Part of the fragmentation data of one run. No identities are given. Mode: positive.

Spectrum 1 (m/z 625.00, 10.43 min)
98.961 / 30
201.047 / 27
279.093 / 23
309.203 / 53
355.283 / 17
385.292 / 33
429.319 / 100
430.322 / 20
473.344 / 65
517.371 / 25

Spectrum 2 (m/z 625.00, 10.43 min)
98.961 / 31
201.047 / 22
279.093 / 25
309.204 / 51
355.282 / 19
385.292 / 28
429.319 / 100
430.323 / 21
473.344 / 70
517.371 / 35

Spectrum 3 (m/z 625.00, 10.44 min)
98.962 / 31
201.047 / 26
279.094 / 28
309.203 / 61
385.294 / 25
425.215 / 36
429.319 / 100
430.322 / 20
473.345 / 74
517.371 / 38

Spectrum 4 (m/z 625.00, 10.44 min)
98.961 / 34
201.046 / 25
279.093 / 25
297.240 / 23
309.204 / 60
355.282 / 28
425.214 / 71
429.318 / 100
473.344 / 77
517.371 / 44

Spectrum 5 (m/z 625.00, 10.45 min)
98.961 / 23
201.047 / 21
279.094 / 20
309.203 / 34
355.282 / 21
365.194 / 22
425.214 / 100
429.318 / 66
473.345 / 59
517.371 / 34

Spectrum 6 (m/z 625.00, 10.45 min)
98.961 / 13
309.204 / 14
355.282 / 13
365.193 / 22
425.215 / 100
426.219 / 18
429.318 / 35
473.345 / 35
517.371 / 19
561.397 / 12

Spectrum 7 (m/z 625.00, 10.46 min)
98.962 / 8
279.094 / 7
355.282 / 8
365.194 / 21
425.215 / 100
426.218 / 21
429.319 / 21
473.344 / 24
517.372 / 14
561.398 / 9

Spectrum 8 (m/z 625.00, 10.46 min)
98.961 / 7
355.282 / 6
365.194 / 22
421.304 / 6
425.215 / 100
426.218 / 20
429.318 / 14
473.344 / 17
517.371 / 11
561.396 / 7

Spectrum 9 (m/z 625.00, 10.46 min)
98.961 / 6
355.282 / 5
365.194 / 22
421.303 / 6
425.214 / 100
426.218 / 21
429.318 / 10
473.345 / 14
517.371 / 10
561.398 / 6

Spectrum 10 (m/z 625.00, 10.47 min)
98.962 / 5
365.193 / 21
374.303 / 4
421.304 / 5
425.215 / 100
426.218 / 20
429.318 / 8
473.344 / 12
517.370 / 9
561.397 / 6

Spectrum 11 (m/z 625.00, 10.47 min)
98.961 / 5
279.094 / 5
341.266 / 6
365.194 / 21
425.214 / 100
426.218 / 20
429.318 / 8
473.344 / 12
517.370 / 10
561.397 / 6

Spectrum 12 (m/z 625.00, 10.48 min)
98.962 / 8
279.093 / 7
341.266 / 11
365.193 / 22
425.214 / 100
426.218 / 20
429.319 / 8
473.345 / 13
517.371 / 12
561.397 / 9

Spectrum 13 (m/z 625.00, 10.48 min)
98.961 / 9
279.094 / 9
341.266 / 21
365.193 / 22
425.215 / 100
426.218 / 21
429.319 / 10
473.345 / 16
517.371 / 15
561.398 / 12

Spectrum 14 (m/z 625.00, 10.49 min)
98.962 / 17
341.266 / 44
365.194 / 21
425.214 / 100
426.218 / 19
429.319 / 15
473.345 / 19
517.371 / 21
561.398 / 19
605.424 / 13

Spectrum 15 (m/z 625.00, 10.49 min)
98.962 / 29
279.094 / 27
341.266 / 96
421.303 / 24
425.215 / 100
429.318 / 24
473.345 / 35
517.372 / 36
561.398 / 32
605.424 / 26

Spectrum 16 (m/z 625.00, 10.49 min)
98.962 / 33
201.047 / 27
279.093 / 27
341.266 / 100
376.319 / 29
421.304 / 30
425.214 / 52
473.345 / 34
517.372 / 36
561.397 / 33

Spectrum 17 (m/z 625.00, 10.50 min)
98.962 / 35
201.046 / 28
279.094 / 34
341.266 / 100
376.318 / 38
421.305 / 31
473.344 / 29
499.109 / 36
517.370 / 33
561.397 / 33

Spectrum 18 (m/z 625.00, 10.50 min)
98.962 / 41
201.047 / 36
279.094 / 39
341.266 / 100
376.319 / 61
385.292 / 37
421.304 / 37
499.109 / 47
517.370 / 35
561.397 / 37

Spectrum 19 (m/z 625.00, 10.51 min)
98.961 / 55
201.047 / 43
279.093 / 48
341.266 / 100
355.281 / 53
376.318 / 99
385.292 / 69
429.319 / 44
499.111 / 52
561.397 / 41

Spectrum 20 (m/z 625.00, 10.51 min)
98.962 / 40
201.047 / 37
279.094 / 43
341.266 / 49
355.282 / 53
376.318 / 100
385.292 / 81
429.318 / 34
499.110 / 35
517.371 / 28

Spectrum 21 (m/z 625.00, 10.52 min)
98.962 / 41
201.047 / 33
279.094 / 33
341.266 / 26
355.282 / 50
376.318 / 98
377.321 / 26
385.292 / 100
429.320 / 36
473.346 / 24

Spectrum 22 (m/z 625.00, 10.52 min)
98.962 / 30
201.047 / 26
279.094 / 25
355.282 / 46
376.319 / 86
377.322 / 17
385.292 / 100
386.296 / 18
429.319 / 28
473.344 / 17

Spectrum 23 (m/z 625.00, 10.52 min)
98.962 / 25
201.046 / 21
279.093 / 22
355.282 / 41
376.319 / 72
377.323 / 15
385.293 / 100
386.296 / 18
429.318 / 33
473.345 / 14

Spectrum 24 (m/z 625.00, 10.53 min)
98.962 / 23
201.046 / 19
279.094 / 22
355.283 / 44
376.319 / 57
377.323 / 11
385.292 / 100
386.296 / 18
429.318 / 42
473.345 / 15

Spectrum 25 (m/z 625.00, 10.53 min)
98.961 / 25
100.076 / 11
201.046 / 20
279.093 / 19
355.281 / 47
376.319 / 47
385.292 / 100
386.296 / 17
429.318 / 62
473.345 / 15

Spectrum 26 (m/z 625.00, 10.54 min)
98.961 / 29
201.047 / 23
279.093 / 23
355.282 / 56
376.319 / 36
385.292 / 100
386.296 / 16
429.318 / 92
430.323 / 19
473.345 / 21

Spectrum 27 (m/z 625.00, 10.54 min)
98.962 / 22
201.046 / 19
279.094 / 20
355.282 / 47
376.319 / 20
385.292 / 60
386.296 / 10
429.318 / 100
430.321 / 20
473.345 / 23

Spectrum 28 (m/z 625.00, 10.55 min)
98.962 / 19
201.046 / 15
279.094 / 17
355.282 / 37
376.319 / 12
385.292 / 35
399.307 / 9
429.318 / 100
430.322 / 21
473.345 / 29

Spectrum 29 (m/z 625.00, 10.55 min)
98.962 / 17
201.047 / 15
279.094 / 16
355.282 / 32
385.293 / 20
399.309 / 10
429.319 / 100
430.323 / 21
473.345 / 38
517.370 / 10

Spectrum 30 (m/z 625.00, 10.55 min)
98.961 / 18
201.047 / 16
279.093 / 16
355.282 / 31
385.291 / 12
399.308 / 12
429.318 / 100
430.322 / 22
473.344 / 53
517.370 / 14

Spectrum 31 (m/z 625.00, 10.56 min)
98.962 / 19
201.047 / 14
279.094 / 15
355.282 / 33
399.308 / 14
429.319 / 100
430.323 / 22
473.345 / 75
474.349 / 18
517.371 / 20

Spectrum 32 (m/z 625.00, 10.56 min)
98.962 / 23
201.047 / 16
279.094 / 16
355.282 / 36
399.309 / 18
429.319 / 90
430.322 / 17
473.345 / 100
474.348 / 22
517.371 / 34

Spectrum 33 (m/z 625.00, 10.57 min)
98.961 / 18
201.047 / 15
279.093 / 16
355.282 / 30
399.309 / 15
429.318 / 58
473.345 / 100
474.349 / 22
517.371 / 46
561.398 / 16

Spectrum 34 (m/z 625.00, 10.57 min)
98.962 / 18
201.048 / 15
279.093 / 18
355.282 / 30
399.308 / 15
429.319 / 41
473.345 / 100
474.349 / 23
517.371 / 64
561.397 / 27

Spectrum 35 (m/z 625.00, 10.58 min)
98.962 / 22
279.094 / 19
355.282 / 35
429.319 / 31
473.345 / 100
474.349 / 21
517.371 / 86
518.375 / 21
561.397 / 44
605.424 / 21

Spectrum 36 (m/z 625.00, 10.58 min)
98.962 / 22
201.046 / 20
279.093 / 19
355.282 / 38
429.319 / 21
473.345 / 87
517.371 / 100
518.375 / 24
561.397 / 63
605.423 / 32

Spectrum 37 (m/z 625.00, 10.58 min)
98.961 / 20
201.047 / 20
279.094 / 22
355.282 / 39
473.345 / 64
517.371 / 100
518.375 / 24
561.398 / 79
562.401 / 21
605.423 / 46

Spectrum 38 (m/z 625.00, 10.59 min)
98.962 / 24
201.047 / 22
279.094 / 20
355.282 / 41
473.345 / 47
517.372 / 96
518.375 / 23
561.398 / 100
562.401 / 25
605.423 / 67

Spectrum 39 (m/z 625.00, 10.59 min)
98.962 / 23
201.046 / 19
279.094 / 21
355.282 / 38
473.345 / 29
517.371 / 76
561.398 / 100
562.401 / 27
605.424 / 77
606.426 / 22

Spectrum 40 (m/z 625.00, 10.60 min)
98.962 / 27
201.047 / 24
279.093 / 26
355.283 / 43
473.345 / 20
517.371 / 59
561.398 / 100
562.400 / 27
605.424 / 96
606.428 / 27

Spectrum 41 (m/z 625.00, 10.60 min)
98.962 / 30
201.047 / 26
279.094 / 27
355.283 / 42
399.308 / 19
517.372 / 45
561.397 / 85
562.402 / 22
605.423 / 100
606.426 / 27

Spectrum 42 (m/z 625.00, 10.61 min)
98.962 / 37
133.087 / 18
201.047 / 31
279.094 / 30
355.282 / 47
399.308 / 26
517.372 / 32
561.398 / 78
605.424 / 100
606.426 / 28

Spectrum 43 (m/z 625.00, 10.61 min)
98.962 / 43
201.047 / 35
279.093 / 37
355.282 / 61
399.309 / 32
443.335 / 23
517.371 / 26
561.398 / 60
605.423 / 100
606.427 / 28

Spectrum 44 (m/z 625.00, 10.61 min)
98.962 / 74
201.046 / 55
279.094 / 60
355.282 / 96
374.304 / 36
399.308 / 52
421.304 / 52
443.332 / 33
561.396 / 59
605.423 / 100

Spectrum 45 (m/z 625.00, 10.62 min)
98.962 / 76
100.076 / 36
201.047 / 58
279.094 / 64
355.282 / 100
374.304 / 56
399.307 / 51
421.305 / 77
561.398 / 38
605.424 / 64

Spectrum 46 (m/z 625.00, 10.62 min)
98.962 / 66
100.076 / 34
201.047 / 61
279.094 / 66
355.282 / 100
374.302 / 64
399.308 / 47
421.303 / 98
443.335 / 31
605.424 / 30

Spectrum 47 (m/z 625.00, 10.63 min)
84.960 / 24
98.962 / 62
100.076 / 32
201.046 / 47
279.095 / 54
355.283 / 82
374.304 / 75
399.308 / 42
421.304 / 100
422.309 / 25

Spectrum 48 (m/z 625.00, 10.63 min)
98.961 / 58
100.076 / 29
201.046 / 50
279.094 / 59
305.246 / 25
355.282 / 72
374.303 / 61
399.308 / 34
421.304 / 100
443.334 / 22

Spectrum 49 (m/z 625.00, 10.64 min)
98.961 / 67
100.076 / 28
201.047 / 60
279.093 / 60
305.246 / 36
355.281 / 78
374.303 / 60
399.308 / 42
421.303 / 100
443.335 / 26

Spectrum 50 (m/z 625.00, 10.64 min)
98.962 / 87
100.076 / 35
201.046 / 70
279.094 / 75
305.245 / 40
355.282 / 100
374.303 / 65
399.309 / 43
421.303 / 99
473.346 / 32

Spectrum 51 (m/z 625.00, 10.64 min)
98.962 / 82
100.076 / 36
201.047 / 66
279.094 / 65
305.246 / 42
311.256 / 40
355.282 / 92
374.302 / 49
399.309 / 47
421.304 / 100

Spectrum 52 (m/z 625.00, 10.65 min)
98.961 / 71
100.076 / 34
201.047 / 62
279.094 / 60
305.246 / 40
311.256 / 44
355.282 / 86
374.302 / 47
399.308 / 46
421.303 / 100

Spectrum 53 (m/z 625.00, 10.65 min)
98.962 / 59
100.077 / 32
201.047 / 54
279.093 / 55
305.245 / 40
311.255 / 39
355.281 / 74
374.302 / 44
399.308 / 35
421.303 / 100

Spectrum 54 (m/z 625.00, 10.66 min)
98.961 / 44
100.076 / 22
201.047 / 44
279.093 / 48
305.244 / 31
311.255 / 40
355.282 / 56
374.302 / 39
399.308 / 28
421.303 / 100

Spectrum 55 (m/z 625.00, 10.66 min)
98.961 / 48
100.958 / 19
201.047 / 45
279.093 / 40
305.244 / 31
311.255 / 37
355.282 / 62
374.303 / 37
399.308 / 27
421.303 / 100

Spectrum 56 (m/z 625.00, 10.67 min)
98.962 / 56
100.076 / 26
201.046 / 46
279.094 / 47
305.245 / 38
311.255 / 46
355.282 / 82
374.303 / 37
399.309 / 28
421.304 / 100

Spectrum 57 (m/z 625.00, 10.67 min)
98.962 / 59
100.076 / 28
201.046 / 49
279.094 / 52
305.245 / 41
311.256 / 47
355.282 / 100
374.302 / 28
399.309 / 35
421.305 / 80

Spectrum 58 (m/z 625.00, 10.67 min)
98.962 / 56
100.075 / 24
201.047 / 49
279.093 / 53
301.075 / 24
305.245 / 32
311.256 / 40
355.282 / 100
399.308 / 24
421.304 / 40

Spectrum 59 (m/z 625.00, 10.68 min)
98.962 / 43
100.076 / 21
100.957 / 18
201.047 / 43
279.094 / 42
305.245 / 22
311.255 / 29
355.282 / 100
356.286 / 18
399.309 / 26

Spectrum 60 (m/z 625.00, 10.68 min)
84.961 / 14
98.961 / 36
100.075 / 14
201.046 / 34
279.093 / 31
305.245 / 20
311.257 / 29
355.282 / 100
356.286 / 17
399.308 / 22

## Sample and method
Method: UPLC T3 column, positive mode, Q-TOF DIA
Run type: pooled QC
Dataset: CoverCrop RootExudates LCMS/MS DIA
Tags: cover crops, root exudates
